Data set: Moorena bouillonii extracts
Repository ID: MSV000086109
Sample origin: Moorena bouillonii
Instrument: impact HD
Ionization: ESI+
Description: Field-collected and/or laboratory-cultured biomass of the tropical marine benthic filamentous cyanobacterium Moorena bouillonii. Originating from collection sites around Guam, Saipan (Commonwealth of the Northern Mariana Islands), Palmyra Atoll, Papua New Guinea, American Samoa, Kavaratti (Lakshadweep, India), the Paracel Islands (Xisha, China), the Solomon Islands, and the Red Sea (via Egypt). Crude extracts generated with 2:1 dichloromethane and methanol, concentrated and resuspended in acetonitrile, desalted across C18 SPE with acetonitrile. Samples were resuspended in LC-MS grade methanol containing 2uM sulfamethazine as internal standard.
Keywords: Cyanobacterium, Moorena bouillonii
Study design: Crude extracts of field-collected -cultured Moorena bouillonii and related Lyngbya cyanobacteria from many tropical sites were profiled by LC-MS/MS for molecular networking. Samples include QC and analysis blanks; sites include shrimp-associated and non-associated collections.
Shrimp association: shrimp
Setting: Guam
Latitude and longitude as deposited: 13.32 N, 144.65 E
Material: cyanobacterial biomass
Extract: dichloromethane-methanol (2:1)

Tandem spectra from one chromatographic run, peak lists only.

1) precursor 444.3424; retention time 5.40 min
strong (>30%): 444.343 324.280 120.054
medium (5-30%): 442.354 441.354 427.331 426.332 384.318 383.344 382.340 377.346 325.283 307.270 306.268 280.291 279.273 278.271 124.049 121.074 121.059 119.046 112.048 110.032 109.073 105.041 91.025
weak (<5%): 385.322 378.354 363.279 294.266 292.250 146.037 137.108 135.093 107.057 95.056

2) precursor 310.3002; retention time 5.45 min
strong (>30%): 310.300 72.011
medium (5-30%): 184.150 170.133 156.116 142.099 128.081 114.064 100.047
weak (<5%): 268.286 268.249 256.249 254.234 240.218 226.201 212.184 198.167 143.102 135.092 129.084 121.075 116.081 115.068 111.089 111.052 109.073 107.056 97.072 97.036 95.056 93.041 88.044 83.054 81.038 73.014 69.036

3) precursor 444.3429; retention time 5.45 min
strong (>30%): 444.343 324.280
medium (5-30%): 442.357 441.355 427.338 426.331 385.324 384.319 383.343 382.340 377.346 325.284 307.270 306.269 280.289 278.274 124.050 121.075 120.054 119.046 112.048 110.032 105.042 91.024
weak (<5%): 294.269 279.274 151.125 142.063 122.072 118.038 109.074 109.038 95.056 93.039 83.054 81.038

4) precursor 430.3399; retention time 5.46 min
strong (>30%): 394.361 362.334 111.016 105.041
medium (5-30%): 428.349 398.311 395.365 363.337 312.279 280.252 251.186 245.211 237.170 181.103 177.107 167.085 163.126 163.090 159.095 153.069 149.110 149.073 147.093 135.092 123.090 122.070 121.075 109.074 109.036 107.057 100.083 97.071 95.056 93.040 83.053 81.037

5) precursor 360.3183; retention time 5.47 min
strong (>30%): 105.041
medium (5-30%): 360.318 122.070 106.045
weak (<5%): 256.250 109.072 103.026 95.056 85.070 79.023

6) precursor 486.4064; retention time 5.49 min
strong (>30%): 486.407
medium (5-30%): 484.390 105.041
weak (<5%): 484.444 484.303 483.428 483.376 483.311 404.348 383.337 380.335 370.243 364.306 363.300 362.293 360.260 268.202 231.097 226.143 213.130 212.125 200.125 174.105 149.110 148.085 145.075 141.046 133.079 123.019 121.076 119.059 117.043 109.072 107.055 100.083 95.056

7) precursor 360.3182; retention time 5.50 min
strong (>30%): 105.042
medium (5-30%): 360.318 256.250 122.070 106.045
weak (<5%): 123.075 109.074 103.026 95.056 85.070 79.022

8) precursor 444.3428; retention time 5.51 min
strong (>30%): 444.343 324.280 120.055
medium (5-30%): 441.415 427.341 426.336 384.319 383.340 382.339 377.347 325.284 307.267 306.267 294.267 279.259 278.270 221.134 147.095 124.049 123.091 121.074 119.047 112.049 110.034 109.038 105.042 97.037 91.024
weak (<5%): 442.379 410.187 378.349 216.085 166.103 131.057 122.074 95.054

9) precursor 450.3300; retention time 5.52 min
strong (>30%): 450.330 447.426 377.344
medium (5-30%): 448.430 448.383 383.333 378.349 307.262 178.138 166.138 135.093 117.043 105.041 90.062
weak (<5%): 448.309 447.333 433.328 432.320 416.343 408.328 380.325 185.114 179.146 173.111 167.973 157.078 149.109 147.020 145.077 133.080 129.046 123.093 109.074 97.035 95.056 91.025

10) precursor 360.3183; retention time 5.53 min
strong (>30%): 105.041
medium (5-30%): 360.318 122.070 106.045
weak (<5%): 256.250 109.074 103.025 95.056 79.021

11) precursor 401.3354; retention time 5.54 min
strong (>30%): 401.331 383.323 365.310 322.205 271.193 229.143 211.131 175.092 171.097 161.073 159.094 149.074 147.094 135.093 133.076 131.060 123.090 121.074 105.041 95.056 81.038
medium (5-30%): 399.309 355.320 253.182 252.121 243.158 219.194 207.193 201.146 199.131 189.108 173.115 163.090 149.111 145.079 121.040

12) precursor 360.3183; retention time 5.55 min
strong (>30%): 105.042
medium (5-30%): 360.318 122.070 106.045
weak (<5%): 256.250 123.075 109.073 103.026 95.056 79.021

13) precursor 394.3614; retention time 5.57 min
strong (>30%): 394.357 111.016 95.056
medium (5-30%): 307.252 251.184 237.170 223.151 215.162 209.135 205.141 195.122 192.130 191.122 187.129 181.104 177.109 167.085 163.126 163.090 159.097 153.068 149.111 149.072 145.078 135.091 135.057 125.035 123.091 121.075 121.038 109.074 107.058 105.041 97.073 93.039 81.039

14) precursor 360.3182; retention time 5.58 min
strong (>30%): 105.041
medium (5-30%): 360.318 256.250 122.070 106.045
weak (<5%): 123.074 103.025 95.055 85.070 79.021

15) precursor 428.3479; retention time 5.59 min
strong (>30%): 428.347 410.338 111.017 109.037 105.041
medium (5-30%): 374.279 251.186 237.169 223.153 209.136 195.120 181.102 177.143 177.108 173.113 167.086 163.125 163.090 159.094 153.068 149.110 149.073 145.078 137.108 135.092 133.077 125.033 123.091 122.070 121.075 121.039 109.073 107.058 97.035 95.055 81.038

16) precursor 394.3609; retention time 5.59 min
strong (>30%): 394.359 111.017
medium (5-30%): 251.185 237.171 223.152 209.137 205.141 195.121 181.104 177.145 177.107 167.085 163.127 163.089 159.094 153.069 149.110 149.074 145.077 139.051 137.108 135.093 135.056 125.034 123.090 121.075 121.038 113.033 110.033 109.073 107.058 105.042 97.000 95.056 93.040 81.038

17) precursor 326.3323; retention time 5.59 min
strong (>30%): 326.332 256.250
medium (5-30%): 257.253
weak (<5%): 324.316 284.286 258.256 186.167 172.149 158.134 144.114 116.079 102.062 95.056 88.045

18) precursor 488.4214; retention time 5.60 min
strong (>30%): 488.422
medium (5-30%): 486.406
weak (<5%): 485.395 414.353 268.205 226.147 213.130 212.126 200.125 186.110 121.038 105.041 100.083

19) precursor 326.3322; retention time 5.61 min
strong (>30%): 326.332 256.250
medium (5-30%): 257.253
weak (<5%): 284.284 258.258 172.148 158.132 144.115 130.097 116.080 102.063 88.081 88.045 74.027

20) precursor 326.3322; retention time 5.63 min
strong (>30%): 326.332 256.250
medium (5-30%): 257.254
weak (<5%): 284.284 258.258 172.148 158.132 144.115 130.097 116.080 102.062 88.045

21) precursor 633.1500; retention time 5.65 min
strong (>30%): 633.150
medium (5-30%): 357.060 356.062 355.061 301.050 299.051 225.041 223.048
weak (<5%): 631.539 631.490 631.438 630.541 630.499 431.081 373.089 371.095 361.018 360.021 359.059 359.023 358.060 343.007 300.052 287.996 286.996 285.998 284.997 283.037 281.039 268.984 266.983 227.023 226.028 224.048 117.044 73.014

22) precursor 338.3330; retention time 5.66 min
strong (>30%): 256.250
medium (5-30%): 338.332 257.253
weak (<5%): 258.256 116.080 102.062 88.045

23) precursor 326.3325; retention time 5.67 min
strong (>30%): 326.332 256.250
medium (5-30%): 257.253
weak (<5%): 284.282 258.256 172.150 158.132 144.115 130.098 116.080 102.063 88.045 74.026

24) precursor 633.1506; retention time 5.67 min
strong (>30%): 633.150
medium (5-30%): 357.059 356.062 355.061 301.051 299.051 284.997 223.048
weak (<5%): 631.473 630.487 431.080 374.089 373.091 371.094 361.019 360.022 359.053 359.020 358.060 343.008 302.050 300.051 298.299 286.995 285.999 283.037 282.040 281.040 268.983 227.023 225.040 225.033 224.049 149.023 117.042 73.013

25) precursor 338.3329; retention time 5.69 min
strong (>30%): 256.250
medium (5-30%): 338.333 257.253
weak (<5%): 258.256 116.080 102.063 88.045

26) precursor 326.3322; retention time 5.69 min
strong (>30%): 326.332 256.250
medium (5-30%): 257.253
weak (<5%): 284.282 258.256 172.149 158.132 144.115 130.097 116.079 102.063 88.045

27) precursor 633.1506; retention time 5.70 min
strong (>30%): 633.150
medium (5-30%): 358.060 357.060 356.062 355.062 301.049 299.051 284.997 223.048
weak (<5%): 631.503 630.530 630.497 431.084 373.091 372.093 371.093 361.019 360.020 359.021 302.051 300.052 298.299 287.995 286.996 285.998 283.038 282.039 281.038 268.986 266.986 227.024 226.028 225.041 224.049 149.021 73.014

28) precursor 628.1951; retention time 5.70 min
strong (>30%): 356.062 355.061 299.051 284.998 223.048
medium (5-30%): 429.083 373.084 372.093 371.093 360.020 359.020 357.060 341.010 301.049 300.053 297.071 286.996 285.999 281.038 266.986 225.027 224.049 207.015 167.034 149.022 73.013
weak (<5%): 625.450 431.081 430.083 361.020 358.058 303.009 282.041 227.023 226.027 117.043

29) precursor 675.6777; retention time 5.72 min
strong (>30%): 338.333
medium (5-30%): 339.336 256.250
weak (<5%): 340.340 257.253

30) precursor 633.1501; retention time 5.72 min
strong (>30%): 633.150
medium (5-30%): 357.060 356.063 355.061 301.049 299.052 284.998 225.041 223.047
weak (<5%): 631.536 631.480 630.500 431.082 373.090 372.095 371.093 361.019 360.019 359.056 359.021 358.061 302.047 300.051 297.074 286.997 285.999 283.037 281.038 266.987 227.024 226.027 224.049 167.035 149.022 117.043 73.013

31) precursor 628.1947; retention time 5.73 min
strong (>30%): 356.062 355.062 299.051 284.998 223.048
medium (5-30%): 429.083 373.083 372.096 371.093 360.021 359.021 357.059 341.007 301.049 300.051 297.072 286.996 285.998 281.039 266.986 226.028 225.027 224.048 167.035 149.022 73.013
weak (<5%): 445.113 430.085 361.019 358.059 303.010 268.971 267.986 207.015 117.043 91.026

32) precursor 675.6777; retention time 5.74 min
strong (>30%): 338.333
medium (5-30%): 339.336 256.250
weak (<5%): 340.340 257.254

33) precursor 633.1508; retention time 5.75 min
strong (>30%): 633.150
medium (5-30%): 630.506 357.059 356.063 355.060 301.047 299.050 284.999 225.045 223.048 117.043
weak (<5%): 631.498 631.399 631.339 630.550 431.081 373.088 371.093 361.023 360.022 359.019 358.062 343.007 300.052 286.996 285.997 283.038 281.039 268.981 266.984 227.025 224.047 149.022 147.095 105.041 73.014

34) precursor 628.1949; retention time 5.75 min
strong (>30%): 356.062 355.061 299.051 284.997 223.048
medium (5-30%): 626.499 625.445 625.035 429.081 373.088 372.095 371.094 361.017 360.019 359.020 357.060 341.008 303.007 301.051 300.052 297.071 286.000 281.039 266.986 226.027 225.028 224.047 167.035 117.043 105.041 91.027 73.013
weak (<5%): 286.997 282.040 207.015 149.022

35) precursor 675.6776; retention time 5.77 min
strong (>30%): 338.333
medium (5-30%): 339.336 256.250
weak (<5%): 340.340 257.254

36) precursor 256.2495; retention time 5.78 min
strong (>30%): 256.250
medium (5-30%): 102.063
weak (<5%): 214.200 212.223 186.164 172.152 144.119 130.096 116.079 111.051 97.071 95.051 93.040 88.046 86.028 74.027

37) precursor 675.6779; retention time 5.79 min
strong (>30%): 338.333
medium (5-30%): 339.336 256.250
weak (<5%): 340.339 257.253

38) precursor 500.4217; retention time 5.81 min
strong (>30%): 500.422
medium (5-30%): 105.042
weak (<5%): 498.447 498.406 497.445 497.411 497.327 373.358 372.356 339.370 338.369 242.176 231.166 226.143 217.153 213.131 212.126 201.038 200.125 189.118 186.108 176.110 170.098 161.086 144.057 143.062 119.058 117.043 113.079 106.045

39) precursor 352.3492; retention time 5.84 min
strong (>30%): 352.349 268.250
medium (5-30%): 350.332 269.253 199.949 198.169 184.150 170.134 156.117 105.041 97.072 88.081 88.044 83.054 69.036
weak (<5%): 312.315 310.301 283.271 270.264 240.215 226.201 212.184 171.135 166.965 165.958 142.098 121.074 116.044 111.090 100.046 97.037

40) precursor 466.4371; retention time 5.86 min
strong (>30%): 466.437
medium (5-30%): 338.369
weak (<5%): 464.423 464.375 463.460 447.466 433.438 378.364 368.381 347.252 339.371 197.182 193.160 192.155 183.166 179.141 178.138 174.117 166.137 163.127 163.089 152.120 135.057 131.059 117.043 113.080 112.083 109.071 105.041 95.056 83.052 81.039
